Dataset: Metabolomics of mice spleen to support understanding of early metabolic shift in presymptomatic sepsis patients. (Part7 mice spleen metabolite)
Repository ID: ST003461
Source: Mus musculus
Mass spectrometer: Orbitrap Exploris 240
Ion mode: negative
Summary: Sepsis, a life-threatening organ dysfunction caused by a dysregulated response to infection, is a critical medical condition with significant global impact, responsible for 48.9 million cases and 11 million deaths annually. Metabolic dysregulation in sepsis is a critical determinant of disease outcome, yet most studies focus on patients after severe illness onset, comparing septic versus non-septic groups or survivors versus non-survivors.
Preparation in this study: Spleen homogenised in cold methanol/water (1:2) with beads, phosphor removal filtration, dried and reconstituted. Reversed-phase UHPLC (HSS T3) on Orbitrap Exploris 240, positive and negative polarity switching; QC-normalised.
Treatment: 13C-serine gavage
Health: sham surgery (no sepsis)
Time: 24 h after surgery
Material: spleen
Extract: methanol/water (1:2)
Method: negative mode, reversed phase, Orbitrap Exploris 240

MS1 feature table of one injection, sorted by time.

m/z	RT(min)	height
342.058	6.31	1.0e5
464.982	6.31	7.6e4
377.027	6.31	7.4e4
433.044	6.31	7.2e4
344.104	6.31	5.5e4
319.052	6.32	4.8e5
741.896	6.32	4.4e5
530.356	6.32	3.9e5
356.017	6.32	3.8e5
355.028	6.32	3.8e5
513.238	6.32	3.7e5
512.231	6.32	3.5e5
481.301	6.32	3.4e5
230.153	6.32	3.0e5
328.073	6.32	2.8e5
372.083	6.32	2.6e5
370.084	6.32	2.4e5
345.125	6.32	2.2e5
397.068	6.32	2.1e5
475.011	6.32	2.0e5
185.166	6.32	1.9e5
556.241	6.32	1.9e5
365.131	6.32	1.7e5
265.133	6.32	1.7e5
318.044	6.32	1.6e5
358.084	6.32	1.5e5
571.214	6.32	1.3e5
546.212	6.32	1.2e5
626.224	6.32	1.2e5
442.065	6.32	1.2e5
320.162	6.32	1.1e5
333.077	6.32	1.1e5
314.134	6.32	1.0e5
529.282	6.32	1.0e5
359.113	6.32	9.6e4
342.122	6.32	8.8e4
454.304	6.32	8.4e4
267.130	6.32	8.1e4
352.151	6.32	8.0e4
358.014	6.32	7.3e4
378.034	6.32	6.6e4
542.999	6.32	6.5e4
287.114	6.32	6.2e4
312.078	6.32	6.1e4
255.152	6.32	6.0e4
487.011	6.32	6.0e4
203.087	6.32	5.8e4
432.037	6.32	5.7e4
348.055	6.32	5.6e4
378.204	6.33	2.9e5
576.226	6.33	2.5e5
314.209	6.33	2.3e5
523.314	6.33	2.3e5
387.056	6.33	1.3e5
298.177	6.33	9.5e4
727.836	6.33	8.5e4
382.048	6.33	7.2e4
612.203	6.33	7.1e4
465.055	6.33	6.9e4
362.172	6.34	1.5e5
359.172	6.34	1.2e5
438.073	6.34	9.5e4
791.501	6.34	8.3e4
328.188	6.34	7.4e4
428.045	6.34	6.9e4
314.172	6.34	5.7e4
165.019	6.35	4.1e5
444.197	6.35	1.9e5
121.029	6.35	1.9e5
239.903	6.35	1.6e5
366.180	6.35	1.3e5
691.817	6.35	9.2e4
505.192	6.36	1.6e5
454.195	6.36	9.3e4
427.175	6.36	8.6e4
508.192	6.36	5.5e4
408.063	6.37	4.5e5
398.034	6.37	3.4e5
260.104	6.37	3.2e5
259.130	6.37	2.2e5
388.005	6.37	1.6e5
363.065	6.37	9.2e4
528.268	6.37	9.1e4
390.002	6.37	8.9e4
353.036	6.37	7.8e4
389.012	6.37	7.8e4
377.133	6.37	7.6e4
485.223	6.37	5.8e4
331.141	6.39	2.8e5
364.188	6.39	2.4e5
648.301	6.39	1.6e5
472.058	6.39	6.8e4
344.219	6.40	1.8e5
293.114	6.40	1.7e5
261.088	6.40	1.7e5
460.191	6.40	5.5e4
783.878	6.41	3.1e5
419.042	6.41	2.1e5
409.014	6.41	1.4e5
374.045	6.41	9.7e4
709.859	6.41	7.5e4
342.106	6.41	6.8e4
437.252	6.41	6.3e4
406.050	6.42	2.4e5
690.347	6.42	1.9e5
336.106	6.42	1.5e5
366.011	6.42	1.4e5
375.121	6.42	1.1e5
376.040	6.42	1.0e5
518.299	6.42	7.7e4
483.208	6.43	9.8e4
369.214	6.43	6.8e4
765.932	6.44	5.0e5
438.073	6.44	4.7e5
100.934	6.44	4.5e5
428.045	6.44	3.5e5
393.076	6.44	2.4e5
418.016	6.44	2.1e5
361.138	6.44	1.7e5
300.135	6.44	1.3e5
788.935	6.44	1.3e5
376.073	6.44	8.9e4
461.063	6.44	7.5e4
539.006	6.44	7.5e4
357.214	6.44	6.6e4
383.047	6.45	2.0e5
444.197	6.45	1.0e5
761.385	6.45	8.1e4
588.290	6.45	5.7e4
314.209	6.46	4.0e5
332.125	6.46	3.6e5
470.262	6.46	2.6e5
330.204	6.46	2.5e5
213.964	6.46	2.0e5
428.202	6.46	1.9e5
419.241	6.46	8.1e4
334.178	6.46	7.9e4
358.198	6.46	5.7e4
388.094	6.47	4.8e5
378.065	6.47	3.5e5
427.220	6.47	9.6e4
92.920	6.47	8.7e4
343.096	6.47	7.0e4
446.158	6.49	4.2e5
125.873	6.49	3.2e5
348.157	6.49	9.0e4
396.022	6.50	4.3e5
375.121	6.50	2.6e5
385.993	6.50	1.8e5
419.197	6.50	1.1e5
387.990	6.50	9.2e4
361.053	6.50	7.8e4
112.989	6.50	6.3e4
525.276	6.51	3.8e5
371.266	6.51	2.2e5
271.166	6.51	9.4e4
790.885	6.51	7.3e4
444.227	6.51	5.5e4
363.065	6.52	4.6e5
318.110	6.52	4.1e5
331.128	6.52	3.3e5
499.239	6.52	2.7e5
399.272	6.52	2.2e5
385.246	6.52	2.2e5
307.130	6.52	1.9e5
406.067	6.52	1.9e5
365.065	6.52	1.8e5
353.036	6.52	1.8e5
404.068	6.52	1.7e5
421.223	6.52	1.5e5
431.053	6.52	1.3e5
362.057	6.52	1.2e5
379.109	6.52	1.1e5
397.246	6.52	1.1e5
421.040	6.52	1.0e5
300.099	6.52	1.0e5
476.050	6.52	9.7e4
448.242	6.52	9.0e4
396.039	6.52	8.9e4
348.118	6.52	8.7e4
508.996	6.52	8.6e4
352.028	6.52	7.6e4
367.060	6.52	6.9e4
399.115	6.53	1.5e5
430.006	6.53	1.2e5
608.367	6.53	1.1e5
188.093	6.53	7.9e4
411.011	6.53	7.8e4
378.203	6.53	7.1e4
449.204	6.54	3.8e5
440.035	6.54	2.0e5
366.146	6.54	1.2e5
916.795	6.54	9.1e4
917.130	6.54	6.8e4
878.452	6.54	5.8e4
444.197	6.57	2.8e5
447.074	6.57	2.3e5
403.199	6.57	1.8e5
258.146	6.57	1.3e5
437.045	6.57	1.3e5
416.144	6.57	1.3e5
441.129	6.57	1.0e5
370.139	6.57	8.7e4
334.177	6.57	8.3e4
402.076	6.57	7.8e4
344.183	6.57	6.4e4
343.199	6.59	3.1e5
316.188	6.59	1.8e5
472.058	6.59	1.8e5
427.060	6.59	1.2e5
462.029	6.59	1.2e5
395.123	6.59	1.1e5
417.031	6.59	6.6e4
452.000	6.59	5.5e4
286.177	6.60	4.4e5
586.268	6.60	4.1e5
300.193	6.60	3.9e5
390.225	6.60	3.6e5
368.036	6.60	3.5e5
407.215	6.60	3.2e5
576.239	6.60	3.0e5
357.164	6.60	2.7e5
343.096	6.60	2.5e5
370.033	6.60	2.4e5
344.219	6.60	2.0e5
311.159	6.60	2.0e5
333.068	6.60	1.7e5
369.044	6.60	1.5e5
342.088	6.60	1.3e5
345.096	6.60	1.1e5
386.099	6.60	1.1e5
411.084	6.60	1.1e5
371.041	6.60	1.1e5
401.071	6.60	9.3e4
187.007	6.60	9.2e4
379.146	6.60	9.1e4
359.141	6.60	8.3e4
376.070	6.60	8.1e4
456.081	6.60	6.9e4
384.099	6.60	6.9e4
489.027	6.60	6.6e4
391.043	6.60	6.5e4
366.146	6.61	2.3e5
413.204	6.61	1.9e5
272.162	6.61	1.5e5
497.223	6.61	7.3e4
517.194	6.62	7.4e4
519.208	6.63	1.9e5
417.214	6.63	8.0e4
441.191	6.63	7.9e4
468.210	6.63	7.2e4
444.262	6.63	6.4e4
390.204	6.64	3.2e5
373.123	6.64	1.1e5
326.209	6.65	3.6e5
334.123	6.65	2.3e5
292.130	6.65	2.0e5
316.188	6.65	1.3e5
279.084	6.65	1.2e5
440.202	6.65	1.1e5
428.288	6.66	4.2e5
364.201	6.66	3.5e5
241.119	6.66	3.0e5
391.220	6.66	2.0e5
366.198	6.66	1.1e5
159.066	6.66	7.8e4
355.112	6.66	7.7e4
441.236	6.66	6.4e4
464.199	6.66	5.9e4
259.130	6.67	3.5e5
211.018	6.67	2.6e5
572.404	6.67	1.6e5
508.314	6.67	8.4e4
916.796	6.67	5.5e4
388.094	6.68	4.9e5
378.065	6.68	3.2e5
380.062	6.68	1.0e5
368.036	6.68	9.6e4
357.165	6.68	7.5e4
955.137	6.68	7.5e4
515.234	6.68	6.9e4
364.188	6.70	2.2e5
440.035	6.70	2.2e5
430.006	6.70	1.4e5
225.008	6.70	9.1e4
329.112	6.70	6.3e4
478.181	6.70	5.7e4
162.839	6.72	3.3e5
341.935	6.73	1.3e5
331.907	6.73	1.2e5
138.907	6.73	1.2e5
187.861	6.73	1.1e5
427.256	6.73	6.4e4
126.881	6.74	2.8e5
170.871	6.74	2.7e5
316.167	6.74	2.3e5
121.029	6.74	1.9e5
243.135	6.75	2.0e5
492.197	6.75	1.4e5
300.136	6.75	1.2e5
320.162	6.75	1.2e5
405.251	6.75	1.1e5
452.238	6.75	1.0e5
414.180	6.75	8.4e4
207.012	6.75	8.0e4
401.241	6.75	7.1e4
275.105	6.75	6.9e4
334.178	6.75	6.0e4
133.907	6.75	5.9e4
158.082	6.75	5.8e4
402.021	6.76	2.1e5
414.046	6.76	1.5e5
404.017	6.76	1.3e5
660.279	6.76	9.0e4
197.902	6.76	7.3e4
379.081	6.76	7.0e4
435.056	6.76	6.4e4
229.874	6.77	1.8e5
307.130	6.77	1.5e5
344.219	6.77	1.3e5
233.861	6.77	8.3e4
170.833	6.77	8.2e4
697.390	6.77	7.2e4
231.871	6.79	6.3e4
172.830	6.79	5.8e4
513.255	6.80	1.7e5
207.837	6.80	1.7e5
243.890	6.80	1.5e5
205.840	6.80	1.5e5
248.887	6.80	1.2e5
164.836	6.80	1.1e5
153.900	6.80	1.0e5
383.230	6.80	8.8e4
435.238	6.80	7.8e4
221.843	6.80	7.5e4
163.847	6.80	7.3e4
238.858	6.80	7.3e4
462.257	6.80	6.2e4
168.836	6.80	5.5e4
328.224	6.81	4.4e5
160.842	6.81	3.4e5
183.848	6.81	2.0e5
132.868	6.81	1.9e5
128.878	6.81	1.8e5
442.217	6.81	1.7e5
293.114	6.81	1.7e5
193.877	6.81	1.6e5
134.865	6.81	1.5e5
219.845	6.81	1.2e5
189.858	6.81	8.2e4
136.863	6.81	6.6e4
235.858	6.81	5.6e4
348.156	6.82	8.8e4
100.934	6.83	4.4e5
314.209	6.83	2.5e5
463.199	6.83	1.7e5
330.204	6.83	1.5e5
545.223	6.83	8.1e4
428.202	6.83	5.9e4
402.021	6.84	3.8e5
345.143	6.84	2.9e5
377.081	6.84	2.8e5
391.149	6.84	2.4e5
644.207	6.84	1.6e5
379.081	6.84	1.4e5
413.131	6.84	1.3e5
435.056	6.84	1.3e5
445.068	6.84	1.2e5
420.083	6.84	1.1e5
367.052	6.84	1.0e5
425.027	6.84	1.0e5
410.054	6.84	9.1e4
513.056	6.84	8.7e4
490.065	6.84	8.7e4
163.929	6.84	8.5e4
523.011	6.84	8.4e4
376.073	6.84	7.5e4
331.036	6.84	5.9e4
300.193	6.85	3.1e5
357.214	6.85	1.6e5
236.979	6.85	8.7e4
624.268	6.86	2.2e5
301.914	6.86	1.8e5
340.224	6.86	1.7e5
172.868	6.86	1.6e5
357.948	6.86	1.5e5
311.943	6.86	1.4e5
498.341	6.86	1.4e5
347.919	6.86	1.4e5
692.256	6.86	1.1e5
329.953	6.86	1.1e5
303.912	6.86	9.6e4
641.258	6.86	8.9e4
337.890	6.86	8.9e4
328.995	6.86	8.5e4
291.885	6.86	7.7e4
614.239	6.86	6.4e4
293.884	6.86	5.7e4
270.971	6.86	5.5e4
578.262	6.86	5.5e4
